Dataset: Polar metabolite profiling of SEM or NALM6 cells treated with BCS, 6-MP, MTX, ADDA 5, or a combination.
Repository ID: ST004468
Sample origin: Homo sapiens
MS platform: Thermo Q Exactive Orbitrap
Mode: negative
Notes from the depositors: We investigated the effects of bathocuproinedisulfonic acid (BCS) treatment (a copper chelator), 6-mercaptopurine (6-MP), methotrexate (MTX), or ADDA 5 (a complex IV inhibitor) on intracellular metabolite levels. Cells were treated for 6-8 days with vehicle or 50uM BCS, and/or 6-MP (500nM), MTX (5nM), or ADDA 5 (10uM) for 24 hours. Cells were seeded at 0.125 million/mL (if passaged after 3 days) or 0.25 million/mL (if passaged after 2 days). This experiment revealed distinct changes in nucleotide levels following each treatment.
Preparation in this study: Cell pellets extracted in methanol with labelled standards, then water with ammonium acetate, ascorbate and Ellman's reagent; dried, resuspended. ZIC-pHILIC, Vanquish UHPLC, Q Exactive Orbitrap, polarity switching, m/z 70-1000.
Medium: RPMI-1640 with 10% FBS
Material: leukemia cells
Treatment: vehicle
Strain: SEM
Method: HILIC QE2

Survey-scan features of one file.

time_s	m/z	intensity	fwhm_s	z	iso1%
11	73.017	2.3e5	8	-	-
23	80.965	1.7e6	12	-	-
31	80.965	1.9e6	11	-	-
73	80.965	1.6e6	14	-	-
106	885.554	3.3e6	7	1	51
106	788.549	1.8e6	7	1	46
106	484.306	5.4e5	9	-	-
106	883.539	5.3e5	7	1	46
106	747.521	3.7e5	9	1	68
106	85.004	3.3e5	27	-	-
106	284.260	3.3e5	8	-	-
106	312.291	3.3e5	7	-	-
106	810.533	3.3e5	7	1	42
106	760.518	3.3e5	6	1	41
106	836.550	3.1e5	9	1	51
106	786.534	2.8e5	7	1	46
106	838.566	2.6e5	7	1	44
106	834.532	2.6e5	9	1	79
106	863.570	2.3e5	6	1	47
106	812.548	2.2e5	7	1	48
106	339.200	2.2e5	10	1	20
107	654.304	1.0e6	7	1	32
107	122.037	3.2e5	15	-	-
109	325.185	8.0e5	10	1	19
110	381.012	1.5e6	6	-	-
112	311.169	5.7e5	11	-	-
112	281.249	4.8e5	8	1	17
112	447.135	4.2e5	15	1	24
112	227.202	6.0e5	12	1	14
112	846.592	4.6e5	6	-	-
112	842.561	3.9e5	6	-	-
112	767.548	3.4e5	6	-	-
112	869.578	2.9e5	6	-	-
112	764.528	2.7e5	10	-	-
112	818.559	2.7e5	6	-	-
112	378.816	2.0e5	9	-	-
112	269.248	1.9e5	6	-	-
115	334.017	3.7e6	11	-	-
115	279.160	3.3e5	6	-	-
115	348.038	3.1e5	6	-	-
115	394.006	2.6e5	6	-	-
115	226.030	2.5e5	11	-	-
115	383.008	2.2e5	9	-	-
115	379.204	2.2e5	11	-	-
117	425.994	1.0e6	6	1	14
117	352.971	6.1e5	11	-	-
118	408.981	6.8e5	6	1	22
118	193.008	4.7e5	15	-	-
118	391.024	4.0e5	6	1	12
118	90.010	2.9e5	4	-	-
118	111.010	2.9e5	27	-	-
118	269.139	2.7e5	3	-	-
119	136.042	6.8e5	30	-	-
119	199.171	5.4e5	10	-	-
119	120.022	2.1e5	10	-	-
121	364.985	3.7e6	4	1	15
121	157.124	3.4e6	12	1	13
121	347.035	2.5e6	11	-	-
121	152.990	2.5e6	15	-	-
121	274.003	2.5e6	4	1	9
121	374.245	2.4e6	4	1	25
121	550.962	2.3e6	6	-	-
121	276.987	2.3e6	3	1	11
121	265.029	2.1e6	4	1	11
121	275.979	2.1e6	3	-	-
121	309.171	2.0e6	10	1	24
121	454.969	1.7e6	11	1	18
121	820.574	1.5e6	6	1	43
121	171.140	1.5e6	6	1	11
121	260.992	1.5e6	3	1	11
121	180.013	1.4e6	15	-	-
121	124.000	1.3e6	6	-	-
121	259.984	1.2e6	3	-	-
121	335.009	1.2e6	10	-	-
121	885.554	1.2e6	6	1	52
121	456.974	1.1e6	7	1	23
121	210.041	1.0e6	6	-	-
121	766.544	8.8e5	6	1	53
121	138.003	8.7e5	6	-	-
121	846.591	8.7e5	6	1	55
121	224.003	8.5e5	3	-	-
121	798.252	8.5e5	9	1	49
121	788.548	8.3e5	6	1	35
121	212.003	7.3e5	10	-	-
121	168.967	7.3e5	4	-	-
121	185.970	6.5e5	12	-	-
121	792.542	6.3e5	6	1	68
121	305.019	6.1e5	3	-	-
121	349.978	6.1e5	7	-	-
121	868.575	6.0e5	6	-	-
121	420.033	5.8e5	4	1	21
121	498.289	5.5e5	6	1	25
121	750.548	5.5e5	6	-	-
121	870.590	5.2e5	6	-	-
121	503.973	4.9e5	4	-	-
121	122.992	4.8e5	6	-	-
121	151.982	4.8e5	15	-	-
121	179.018	4.8e5	4	-	-
121	763.564	4.8e5	7	-	-
121	94.753	4.7e5	6	-	-
121	848.606	4.6e5	6	-	-
121	185.156	4.5e5	7	-	-
121	818.558	4.4e5	6	-	-
121	290.990	4.4e5	3	-	-
121	484.306	4.3e5	4	-	-
121	248.080	4.2e5	13	2	30
121	393.023	4.1e5	7	1	30
121	363.979	4.0e5	3	-	-
121	842.559	4.0e5	6	-	-
121	334.001	3.9e5	3	-	-
121	764.527	3.8e5	6	-	-
121	422.973	3.8e5	6	-	-
121	209.156	3.8e5	6	-	-
121	878.977	3.7e5	6	-	-
121	394.006	3.7e5	4	-	-
121	154.998	3.5e5	9	-	-
121	382.997	3.5e5	6	-	-
121	277.181	3.4e5	9	-	-
121	108.005	3.4e5	7	-	-
121	722.516	3.3e5	6	-	-
121	318.998	3.3e5	10	-	-
121	135.987	3.2e5	4	-	-
121	410.978	3.1e5	4	-	-
121	321.002	2.9e5	3	-	-
121	205.160	2.8e5	7	-	-
121	86.025	2.8e5	27	-	-
121	236.106	2.7e5	3	-	-
121	229.987	2.7e5	3	-	-
121	341.061	2.6e5	6	-	-
121	230.995	2.6e5	4	-	-
121	257.990	2.6e5	12	-	-
121	225.011	2.5e5	3	-	-
121	742.542	2.5e5	4	-	-
121	211.135	2.5e5	6	-	-
121	748.532	2.5e5	6	-	-
121	316.011	2.4e5	3	-	-
121	860.615	2.4e5	6	-	-
121	505.970	2.4e5	6	-	-
121	844.575	2.4e5	6	-	-
121	270.208	2.4e5	4	-	-
121	438.991	2.3e5	6	-	-
121	379.208	2.2e5	6	-	-
121	352.981	2.2e5	11	-	-
121	213.150	2.1e5	6	-	-
121	426.987	2.1e5	7	-	-
121	303.016	2.1e5	4	-	-
121	170.996	2.0e5	6	-	-
121	213.187	2.0e5	10	-	-
121	388.061	2.0e5	6	-	-
121	422.766	2.0e5	4	-	-
121	235.122	1.9e5	6	-	-
121	271.228	1.9e5	11	-	-
122	257.981	3.5e5	6	1	25
122	556.326	2.4e5	3	1	27
122	582.342	2.3e5	4	-	-
122	350.984	3.2e5	7	-	-
123	346.051	2.6e6	4	-	-
123	333.092	2.0e6	4	1	16
123	289.102	1.5e6	5	1	15
123	394.965	1.2e6	4	1	14
123	654.304	9.4e5	4	-	-
123	258.008	8.3e5	6	1	6
123	639.901	7.5e5	6	1	35
123	551.955	7.0e5	4	1	26
123	379.027	5.9e5	6	-	-
123	376.062	4.5e5	3	-	-
123	316.040	4.3e5	5	-	-
123	682.015	4.1e5	6	-	-
123	584.358	3.8e5	6	1	39
123	332.984	3.1e5	4	-	-
123	591.944	2.9e5	3	-	-
123	515.992	2.8e5	3	-	-
123	300.045	2.5e5	4	-	-
123	245.972	2.0e5	6	-	-
123	579.936	2.0e5	9	-	-
123	499.099	1.9e5	4	-	-
125	221.082	2.4e5	3	-	-
127	192.050	3.7e6	10	1	11
127	165.042	6.0e5	12	-	-
128	549.959	2.1e6	3	-	-
128	242.052	2.0e6	3	1	11
128	143.109	1.8e6	15	1	9
128	349.009	1.4e6	3	1	20
128	272.050	1.2e6	3	1	14
128	274.003	1.1e6	3	-	-
128	381.012	8.4e5	4	-	-
128	276.987	7.9e5	3	-	-
128	275.979	7.4e5	3	-	-
128	265.029	6.7e5	3	-	-
128	212.013	6.2e5	9	-	-
128	332.071	4.3e5	3	-	-
128	243.016	3.7e5	3	-	-
128	90.010	3.5e5	6	-	-
128	277.083	3.3e5	3	-	-
128	76.988	3.0e5	9	-	-
128	224.003	2.6e5	3	-	-
128	167.039	2.4e5	6	-	-
128	742.542	2.2e5	10	-	-
128	214.010	2.1e5	7	-	-
128	822.581	2.1e5	6	-	-
132	272.062	3.3e6	4	1	15
132	268.073	3.1e6	7	1	14
132	242.013	2.4e6	4	-	-
132	138.021	2.3e6	19	-	-
132	254.052	1.5e6	4	1	11
132	394.965	1.4e6	4	1	16
132	820.574	1.3e6	10	1	47
132	274.003	1.3e6	4	1	11
132	332.006	1.2e6	3	-	-
132	349.009	1.0e6	3	-	-
132	457.054	9.7e5	7	1	20
132	284.050	9.2e5	4	1	10
132	151.011	8.2e5	9	-	-
132	378.023	7.5e5	4	1	32
132	123.016	6.9e5	12	-	-
132	792.543	6.0e5	10	1	45
132	258.008	5.9e5	4	-	-
132	374.245	5.7e5	3	1	22
132	763.565	5.4e5	6	1	36
132	276.987	5.0e5	3	-	-
132	309.171	5.0e5	4	-	-
132	868.576	5.0e5	6	1	46
132	308.981	4.7e5	4	-	-
132	870.591	4.7e5	9	1	58
132	750.549	4.6e5	10	1	62
132	275.979	4.5e5	3	-	-
132	848.607	4.3e5	6	1	50
132	265.029	4.3e5	3	-	-
132	818.559	4.1e5	6	-	-
132	152.019	4.0e5	7	-	-
132	413.064	3.9e5	4	1	18
132	393.981	3.7e5	4	1	7
132	121.031	3.6e5	30	-	-
132	259.984	3.5e5	4	-	-
132	165.032	3.2e5	10	-	-
132	448.307	3.1e5	4	1	31
132	334.032	3.1e5	3	1	6
132	847.595	3.0e5	15	-	-
132	767.548	3.0e5	9	1	50
132	722.515	2.9e5	6	-	-
132	182.039	2.8e5	6	-	-
132	744.557	2.8e5	10	-	-
132	693.112	2.7e5	4	1	27
132	438.992	2.7e5	3	-	-
132	224.003	2.7e5	3	-	-
132	154.007	2.6e5	10	-	-
132	843.565	2.6e5	4	-	-
132	168.985	2.3e5	13	-	-
132	366.063	2.3e5	4	1	18
132	281.249	2.3e5	4	-	-
132	556.327	2.2e5	3	-	-
132	425.003	2.1e5	3	-	-
134	257.981	9.7e5	4	1	14
134	80.965	2.9e6	10	-	-
134	129.094	1.7e6	9	1	8
134	132.058	1.1e6	34	-	-
134	121.053	7.0e5	21	-	-
134	130.042	6.6e5	37	-	-
134	134.037	5.7e5	34	-	-
134	159.069	3.4e5	21	-	-
134	162.068	3.1e5	21	-	-
134	91.022	2.9e5	12	-	-
134	74.025	2.8e5	18	-	-
134	117.021	2.6e5	12	-	-
134	75.009	2.4e5	12	-	-
134	147.031	2.4e5	30	-	-
134	185.119	2.0e5	16	-	-
134	99.009	2.0e5	21	-	-
135	109.042	2.1e6	35	-	-
135	83.025	1.8e6	18	-	-
135	120.058	5.2e5	30	-	-
135	136.053	5.2e5	12	-	-
135	81.046	4.1e5	10	-	-
135	150.068	3.5e5	25	-	-
135	82.041	3.3e5	10	-	-
135	95.025	3.1e5	10	-	-
135	105.047	2.5e5	27	-	-
135	107.026	2.3e5	10	-	-
137	228.161	1.1e6	5	1	14
137	197.997	4.7e5	9	-	-
137	295.898	4.0e5	4	-	-
137	124.053	4.0e5	19	-	-
137	98.025	3.7e5	10	-	-
137	99.020	3.1e5	10	-	-
137	111.021	3.0e5	19	-	-
137	277.083	3.0e5	3	-	-
137	323.035	2.7e5	3	-	-
137	231.975	2.7e5	3	-	-
137	110.026	2.7e5	21	-	-
137	359.172	2.3e5	4	-	-
137	87.009	2.2e5	19	-	-
138	171.104	4.8e5	12	-	-
138	135.031	2.5e5	30	-	-
138	129.021	2.1e5	10	-	-
140	646.988	5.9e5	3	1	28
140	222.982	5.3e5	3	-	-
140	85.004	4.0e5	27	-	-
141	503.982	4.9e5	3	-	-
141	458.067	3.9e5	4	1	22
141	527.034	3.5e5	7	1	23
141	547.078	2.9e5	4	-	-
141	446.972	2.2e5	4	-	-
141	73.017	2.3e5	10	-	-
143	133.042	1.4e6	4	-	-
143	214.146	3.7e5	4	-	-
143	150.032	2.3e5	10	-	-
143	204.078	2.3e5	10	-	-
144	161.037	3.4e6	7	-	-
144	475.111	3.2e6	3	1	25
144	157.984	2.7e6	7	-	-
144	518.051	2.5e6	3	1	20
144	236.003	2.3e6	4	-	-
144	136.055	2.2e6	6	-	-
144	277.029	1.8e6	5	1	11
144	115.078	1.3e6	9	-	-
144	137.037	1.3e6	7	-	-
144	123.058	1.3e6	10	-	-
144	515.981	1.1e6	3	1	23
144	141.984	1.1e6	7	-	-
144	334.050	9.6e5	5	1	16
144	122.026	8.6e5	9	-	-
144	560.993	8.1e5	4	1	24
144	153.024	8.0e5	6	-	-
144	279.992	7.2e5	3	1	11
144	150.045	7.2e5	6	-	-
144	253.047	5.7e5	4	-	-
144	128.994	5.6e5	6	-	-
144	143.981	4.5e5	6	-	-
144	561.148	4.2e5	6	1	31
144	123.021	3.8e5	9	-	-
144	207.013	3.4e5	6	-	-
144	108.046	3.2e5	7	-	-
144	260.050	2.7e5	4	-	-
144	133.013	2.2e5	6	-	-
144	153.032	2.2e5	19	-	-
144	491.105	2.2e5	6	1	38
144	120.005	2.0e5	6	-	-
144	526.165	2.0e5	4	1	10
144	225.034	2.0e5	4	-	-
144	179.058	2.0e5	10	-	-
144	336.977	1.9e5	4	-	-
144	245.971	1.9e5	3	-	-
146	139.052	4.1e5	9	-	-
146	164.047	2.4e5	9	-	-
147	306.985	4.0e6	3	1	12
147	257.981	3.1e6	3	1	12
147	107.062	2.8e6	9	-	-
147	274.002	1.9e6	3	1	9
147	147.058	1.4e6	15	-	-
147	222.982	1.0e6	4	-	-
147	131.038	1.0e6	6	-	-
147	242.013	9.9e5	4	-	-
147	145.053	7.5e5	12	-	-
147	119.026	7.4e5	9	-	-
147	148.053	7.3e5	19	-	-
147	258.007	6.7e5	4	-	-
147	163.064	6.6e5	19	-	-
147	157.053	6.4e5	10	-	-
147	171.069	6.2e5	7	-	-
147	279.992	6.1e5	4	-	-
147	133.053	5.9e5	19	-	-
147	118.043	5.3e5	21	-	-
147	122.037	5.3e5	19	-	-
147	175.063	4.8e5	9	-	-
147	334.017	4.0e5	4	-	-
147	335.017	3.9e5	4	-	-
147	147.069	3.9e5	19	-	-
147	278.013	3.8e5	4	-	-
147	161.048	3.7e5	9	-	-
147	160.053	3.3e5	10	-	-
147	276.987	3.3e5	4	-	-
147	349.008	3.2e5	4	-	-
147	259.033	3.0e5	4	-	-
147	146.037	2.9e5	19	-	-
147	242.052	2.9e5	4	-	-
147	144.058	2.8e5	9	-	-
147	177.079	2.8e5	19	-	-
147	347.034	2.8e5	4	-	-
147	172.064	2.8e5	6	-	-
147	229.023	2.7e5	4	-	-
147	229.987	2.7e5	4	-	-
147	116.027	2.7e5	28	-	-
147	260.992	2.4e5	4	-	-
147	186.079	2.3e5	28	-	-
147	277.083	2.2e5	4	-	-
147	265.028	1.9e5	4	-	-
149	110.037	5.4e5	4	-	-
149	120.022	3.0e5	16	-	-
151	394.965	7.2e5	3	-	-
151	476.114	5.6e5	9	-	-
151	497.093	5.3e5	3	1	23
152	237.052	4.0e6	3	1	11
152	364.061	2.5e6	3	1	17
152	306.985	1.6e6	3	1	8
152	661.057	1.4e6	7	1	30
152	333.014	1.3e6	3	1	19
152	591.159	1.1e6	4	1	28
152	255.233	1.0e6	3	-	-
152	515.981	1.0e6	3	-	-
152	820.574	7.8e5	13	1	44
